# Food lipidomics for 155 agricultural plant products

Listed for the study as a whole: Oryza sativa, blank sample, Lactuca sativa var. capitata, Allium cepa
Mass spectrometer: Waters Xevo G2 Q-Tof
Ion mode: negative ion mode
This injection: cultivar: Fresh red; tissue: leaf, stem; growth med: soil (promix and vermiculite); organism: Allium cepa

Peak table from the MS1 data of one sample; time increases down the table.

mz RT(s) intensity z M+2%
137.008 134 3.5e2 - -
650.400 134 5.3e2 - -
257.821 134 5.2e2 - -
696.450 134 2.9e2 - -
145.929 134 2.2e2 - -
210.947 134 3.3e2 - -
1013.578 134 2.8e2 - -
195.813 134 7.7e2 - -
144.879 134 2.1e2 - -
671.469 135 4.0e2 - -
221.846 136 8.0e2 - -
144.925 136 2.8e2 - -
324.711 136 2.7e2 - -
144.884 136 2.5e2 - -
101.934 136 2.7e2 - -
660.421 137 8.2e2 1 -
261.892 137 4.5e2 - -
322.710 137 7.5e2 - -
109.042 137 8.1e2 - -
263.890 137 2.1e2 - -
880.532 138 2.6e2 - -
696.466 138 2.6e2 - -
611.370 138 5.6e2 - -
160.842 138 5.1e2 - -
261.897 138 3.9e2 - -
109.037 138 5.3e2 - -
867.411 139 5.9e2 - -
707.445 139 4.0e2 - -
693.452 139 2.2e2 - -
261.890 139 4.5e2 - -
868.429 139 4.3e2 - -
144.883 139 3.8e2 - -
697.466 139 2.5e2 - -
746.407 139 2.4e2 - -
142.887 140 5.0e2 - -
671.471 140 5.0e2 - -
672.459 140 3.5e2 - -
695.470 140 4.2e2 - -
746.464 140 3.8e2 - -
144.885 140 3.0e2 - -
611.376 140 2.6e2 - -
101.935 140 2.9e2 - -
772.468 141 2.8e2 - -
199.807 141 3.9e2 - -
162.841 141 3.6e2 - -
137.012 141 2.2e2 - -
257.820 141 5.2e2 - -
320.719 141 2.2e2 - -
109.043 141 6.3e2 - -
670.463 141 3.1e2 - -
849.517 142 5.2e2 - -
125.875 142 4.7e2 - -
134.037 142 2.0e2 - -
255.825 142 6.6e2 - -
377.143 142 2.7e2 - -
607.421 142 2.2e2 - -
659.414 142 7.1e2 1 -
109.040 142 7.0e2 - -
1011.548 142 3.4e2 - -
137.007 142 3.1e2 - -
197.810 143 8.2e2 - -
676.418 143 3.9e2 - -
406.145 143 3.3e2 - -
1013.548 143 2.2e2 - -
757.415 143 2.0e2 - -
263.894 143 2.0e2 - -
671.472 143 6.2e2 1 -
695.473 143 4.1e2 - -
123.057 143 3.3e2 - -
153.869 143 2.5e2 - -
637.377 143 2.5e2 - -
647.422 143 2.2e2 - -
320.724 144 6.5e2 - -
322.717 144 4.1e2 - -
607.400 144 3.6e2 - -
669.465 144 3.4e2 - -
169.875 144 2.5e2 - -
693.449 144 2.2e2 - -
782.456 145 7.7e2 - -
695.465 145 3.2e2 - -
223.841 145 2.2e2 - -
659.420 145 4.9e2 - -
610.382 145 3.6e2 - -
162.839 145 2.9e2 - -
101.932 145 2.5e2 - -
197.807 146 8.6e2 - -
647.415 146 5.6e2 - -
853.469 146 3.2e2 - -
663.435 146 3.1e2 - -
880.423 146 2.8e2 - -
784.460 146 2.2e2 - -
799.477 146 2.2e2 - -
199.803 146 5.2e2 - -
195.812 146 8.4e2 - -
299.862 146 3.7e2 - -
691.418 146 3.4e2 - -
670.451 146 3.1e2 - -
662.397 146 2.2e2 - -
783.463 147 5.2e2 - -
199.806 147 3.4e2 - -
1011.547 147 2.6e2 - -
671.464 148 5.5e2 - -
669.443 148 4.1e2 - -
1135.316 148 2.2e2 - -
1012.568 148 2.1e2 - -
219.848 148 8.2e2 - -
174.960 148 2.6e2 - -
134.033 148 2.6e2 - -
788.510 148 4.4e2 - -
106.043 148 2.7e2 - -
846.380 148 2.4e2 - -
320.720 149 4.9e2 - -
160.841 149 3.2e2 - -
693.424 149 2.0e2 - -
123.059 149 2.5e2 - -
671.469 149 5.1e2 - -
773.466 149 3.4e2 - -
322.721 149 3.0e2 - -
768.444 150 3.6e2 1 -
195.808 150 5.9e2 - -
848.372 150 3.3e2 - -
695.476 150 2.7e2 - -
259.821 150 2.8e2 - -
605.379 151 7.0e2 - -
693.446 151 3.2e2 - -
760.272 151 2.1e2 - -
653.427 151 5.0e2 - -
257.821 151 4.8e2 - -
106.041 152 3.1e2 - -
841.498 152 2.1e2 - -
717.444 152 2.1e2 - -
255.824 152 4.4e2 - -
142.884 152 3.8e2 - -
841.480 152 2.4e2 - -
194.081 152 2.4e2 - -
663.419 152 2.4e2 - -
755.447 152 6.5e2 - -
791.456 152 2.0e2 - -
646.420 152 6.8e2 - -
756.464 152 3.7e2 - -
137.014 152 2.6e2 - -
109.041 153 8.0e2 - -
253.220 153 3.8e2 - -
780.332 153 4.2e2 - -
199.808 153 4.1e2 - -
691.429 153 3.4e2 - -
672.460 153 2.4e2 - -
636.407 153 8.3e2 - -
160.840 153 5.4e2 - -
772.460 153 4.7e2 1 -
637.391 153 2.9e2 - -
722.468 154 3.9e2 - -
762.249 154 4.1e2 - -
670.446 154 2.0e2 - -
322.712 154 3.7e2 - -
841.490 154 3.2e2 - -
197.808 155 7.5e2 - -
160.845 155 7.5e2 - -
839.464 155 3.6e2 - -
646.401 155 4.0e2 - -
755.459 155 3.8e2 - -
696.469 155 2.5e2 - -
805.509 155 3.6e2 - -
872.524 156 7.9e2 1 -
695.471 156 6.9e2 - -
852.506 156 6.2e2 - -
669.447 156 5.0e2 - -
734.341 156 3.1e2 - -
661.409 156 2.7e2 - -
796.469 156 2.6e2 - -
134.036 156 2.0e2 - -
109.043 156 8.7e2 - -
671.454 156 6.9e2 1 -
868.512 156 3.0e2 1 -
741.416 156 2.0e2 - -
263.886 156 2.4e2 - -
746.455 156 2.2e2 - -
841.476 156 3.9e2 - -
257.815 157 4.8e2 - -
219.946 157 2.3e2 - -
786.478 157 7.1e2 - -
842.486 157 4.4e2 - -
324.712 157 3.0e2 - -
195.812 157 7.6e2 - -
645.421 157 4.1e2 - -
261.890 157 4.0e2 - -
882.433 157 3.7e2 - -
734.462 157 3.2e2 - -
695.463 158 5.6e2 - -
672.478 158 3.0e2 - -
843.464 158 2.5e2 - -
142.884 158 2.4e2 - -
199.805 158 4.6e2 - -
137.007 158 3.5e2 - -
162.842 158 2.4e2 - -
854.473 159 2.6e2 - -
101.930 159 1.9e2 - -
839.480 159 3.9e2 - -
669.438 159 2.1e2 - -
852.505 159 7.3e2 - -
